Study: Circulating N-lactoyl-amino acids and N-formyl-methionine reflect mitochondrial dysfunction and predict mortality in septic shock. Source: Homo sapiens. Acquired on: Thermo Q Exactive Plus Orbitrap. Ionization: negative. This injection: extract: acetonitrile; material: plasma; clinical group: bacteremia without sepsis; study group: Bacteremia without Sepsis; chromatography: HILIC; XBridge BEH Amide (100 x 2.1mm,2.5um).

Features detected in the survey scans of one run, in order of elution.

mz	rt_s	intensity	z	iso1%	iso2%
175.098	175	1.4e5	-	-	-
135.065	175	1.3e5	-	-	-
172.022	175	1.0e5	-	-	-
217.089	175	8.0e4	-	-	-
204.088	175	6.4e4	-	-	-
209.103	177	2.5e5	-	-	-
117.052	177	2.4e5	-	-	-
267.109	177	9.3e4	-	-	-
277.976	177	8.7e4	-	-	-
300.040	178	3.5e5	-	-	-
544.295	178	1.8e5	1	31	-
265.075	178	6.8e4	-	-	-
83.025	179	9.7e5	-	-	-
284.089	179	4.8e5	1	10	-
151.061	179	4.6e5	-	-	-
687.330	179	1.1e5	-	-	-
630.365	179	7.9e4	-	-	-
324.095	179	7.1e4	-	-	-
504.145	179	6.8e4	-	-	-
652.347	179	6.4e4	-	-	-
339.125	179	6.3e4	-	-	-
665.348	180	3.8e5	1	41	-
149.047	180	3.1e5	-	-	-
341.110	180	2.7e5	-	-	-
640.334	180	1.8e5	1	40	-
99.045	180	1.3e5	-	-	-
463.147	180	7.2e4	-	-	-
281.090	181	7.5e4	-	-	-
360.109	183	2.7e5	1	27	-
136.077	183	1.6e5	-	-	-
260.054	183	1.1e5	-	-	-
124.002	184	1.6e5	-	-	-
142.020	184	1.3e5	-	-	-
433.075	184	1.1e5	-	-	-
420.074	184	1.1e5	-	-	-
109.041	184	1.0e5	-	-	-
127.001	184	1.0e5	-	-	-
106.041	184	8.4e4	-	-	-
297.084	184	6.4e4	-	-	-
161.046	185	9.8e5	-	-	-
137.024	185	3.3e5	-	-	-
91.030	185	2.2e5	-	-	-
455.056	185	1.9e5	1	20	-
687.128	185	1.8e5	-	-	-
263.054	185	1.4e5	-	-	-
382.091	185	1.2e5	-	-	-
385.091	185	1.1e5	-	-	-
301.011	185	8.6e4	-	-	-
709.110	185	7.4e4	-	-	-
417.074	185	6.9e4	-	-	-
83.025	187	9.2e5	-	-	-
236.010	187	2.1e5	-	-	-
216.044	187	6.7e4	-	-	-
92.928	189	1.1e6	-	-	-
239.009	189	4.7e5	-	-	-
195.087	189	4.2e5	-	-	-
460.103	189	2.5e5	-	-	-
241.006	189	1.6e5	-	-	-
506.265	189	1.3e5	-	-	-
135.066	190	7.6e5	1	6	-
273.993	190	5.6e5	-	-	-
275.989	190	1.8e5	-	-	-
422.121	190	9.0e4	-	-	-
211.098	190	8.2e4	-	-	-
122.033	190	6.6e4	-	-	-
425.120	191	7.1e5	1	23	-
269.151	191	5.1e5	1	15	-
581.241	191	3.3e5	-	-	-
317.066	191	2.6e5	-	-	-
339.050	191	2.6e5	-	-	-
122.976	191	2.4e5	-	-	-
282.048	191	2.4e5	-	-	-
528.046	191	2.1e5	-	-	-
363.109	191	1.9e5	-	-	-
110.025	191	1.8e5	-	-	-
92.026	191	1.8e5	-	-	-
381.063	191	1.7e5	-	-	-
277.119	191	1.2e5	-	-	-
296.617	191	1.2e5	-	-	-
369.083	191	1.2e5	-	-	-
201.027	191	9.6e4	-	-	-
306.058	191	8.6e4	-	-	-
220.065	191	8.2e4	-	-	-
130.957	191	7.5e4	-	-	-
246.992	191	7.5e4	-	-	-
484.284	192	1.2e6	1	28	34
159.030	192	9.4e5	-	-	-
171.008	192	9.1e5	-	-	-
136.892	192	7.9e5	-	-	-
288.922	192	4.1e5	-	-	-
286.925	192	3.1e5	-	-	-
112.047	192	3.1e5	-	-	-
181.133	192	2.2e5	-	-	-
325.110	192	2.1e5	-	-	-
281.115	192	2.1e5	-	-	-
227.104	192	1.8e5	-	-	-
178.131	192	1.8e5	-	-	-
359.098	192	1.7e5	-	-	-
154.881	192	1.7e5	-	-	-
250.949	192	1.5e5	-	-	-
367.153	192	1.4e5	-	-	-
290.919	192	1.4e5	-	-	-
134.047	192	1.2e5	-	-	-
252.946	192	1.2e5	-	-	-
482.268	192	1.2e5	-	-	-
202.072	192	1.1e5	-	-	-
79.957	192	1.1e5	-	-	-
113.036	192	1.0e5	-	-	-
226.049	192	8.2e4	-	-	-
191.011	192	7.5e4	-	-	-
333.061	192	7.2e4	-	-	-
111.020	193	6.6e5	-	-	-
177.972	193	3.6e5	-	-	-
147.030	193	1.7e5	-	-	-
464.302	193	1.4e5	-	-	-
137.892	193	1.2e5	-	-	-
136.028	193	1.1e5	-	-	-
355.104	193	1.1e5	-	-	-
197.068	194	9.8e5	-	-	-
96.970	194	8.6e5	-	-	-
150.887	194	5.2e5	-	-	-
152.884	194	5.1e5	-	-	-
180.969	194	4.7e5	-	-	-
245.140	194	3.2e5	-	-	-
135.895	194	3.1e5	-	-	-
280.037	194	1.9e5	-	-	-
181.023	194	1.9e5	-	-	-
309.102	194	1.8e5	-	-	-
352.105	194	1.8e5	-	-	-
239.040	194	1.7e5	-	-	-
77.040	194	1.5e5	-	-	-
308.138	194	1.5e5	-	-	-
219.037	194	1.2e5	-	-	-
229.039	194	1.1e5	-	-	-
315.164	194	1.1e5	-	-	-
195.030	194	9.2e4	-	-	-
473.157	194	8.8e4	-	-	-
254.104	194	7.7e4	-	-	-
367.067	194	7.2e4	-	-	-
211.061	196	1.1e6	1	9	-
161.009	196	8.4e5	-	-	-
113.049	196	7.5e5	-	-	-
186.041	196	7.1e5	-	-	-
181.131	196	5.2e5	-	-	-
179.048	196	3.7e5	-	-	-
476.183	196	3.5e5	1	31	-
607.349	196	3.4e5	-	-	-
98.967	196	3.3e5	-	-	-
257.078	196	3.2e5	-	-	-
486.036	196	2.8e5	-	-	-
257.044	196	2.6e5	-	-	-
387.166	196	2.0e5	-	-	-
295.059	196	1.7e5	-	-	-
262.621	196	1.6e5	-	-	-
582.244	196	1.5e5	-	-	-
291.075	196	1.3e5	-	-	-
327.145	196	1.2e5	-	-	-
236.093	196	1.2e5	-	-	-
272.162	196	1.1e5	-	-	-
367.104	196	1.0e5	-	-	-
412.055	197	3.5e5	-	-	-
110.899	197	2.4e5	-	-	-
453.177	197	2.0e5	-	-	-
132.900	197	1.8e5	-	-	-
148.040	197	1.7e5	-	-	-
181.070	197	1.6e5	-	-	-
260.114	197	1.5e5	-	-	-
173.057	197	1.3e5	-	-	-
140.047	197	1.2e5	-	-	-
206.082	197	1.1e5	-	-	-
132.045	197	1.1e5	-	-	-
301.087	197	1.1e5	-	-	-
256.139	197	9.6e4	-	-	-
162.023	198	1.1e6	-	-	-
263.064	198	6.5e5	-	-	-
204.067	198	4.7e5	-	-	-
222.077	198	4.6e5	-	-	-
204.030	198	3.9e5	-	-	-
108.902	198	3.6e5	-	-	-
239.057	198	3.2e5	-	-	-
213.017	198	3.2e5	-	-	-
365.137	198	3.1e5	-	-	-
265.061	198	2.3e5	-	-	-
207.088	198	2.2e5	-	-	-
495.172	198	2.0e5	-	-	-
149.025	198	1.9e5	-	-	-
266.804	198	1.9e5	-	-	-
262.014	198	1.8e5	-	-	-
486.121	198	1.8e5	-	-	-
110.036	198	1.7e5	-	-	-
345.119	198	1.3e5	-	-	-
498.290	198	1.3e5	-	-	-
117.035	198	1.3e5	-	-	-
236.057	198	1.3e5	-	-	-
250.093	198	1.1e5	-	-	-
526.248	198	1.1e5	-	-	-
236.033	198	1.1e5	-	-	-
112.065	198	1.0e5	-	-	-
367.134	198	9.7e4	-	-	-
625.359	198	8.3e4	-	-	-
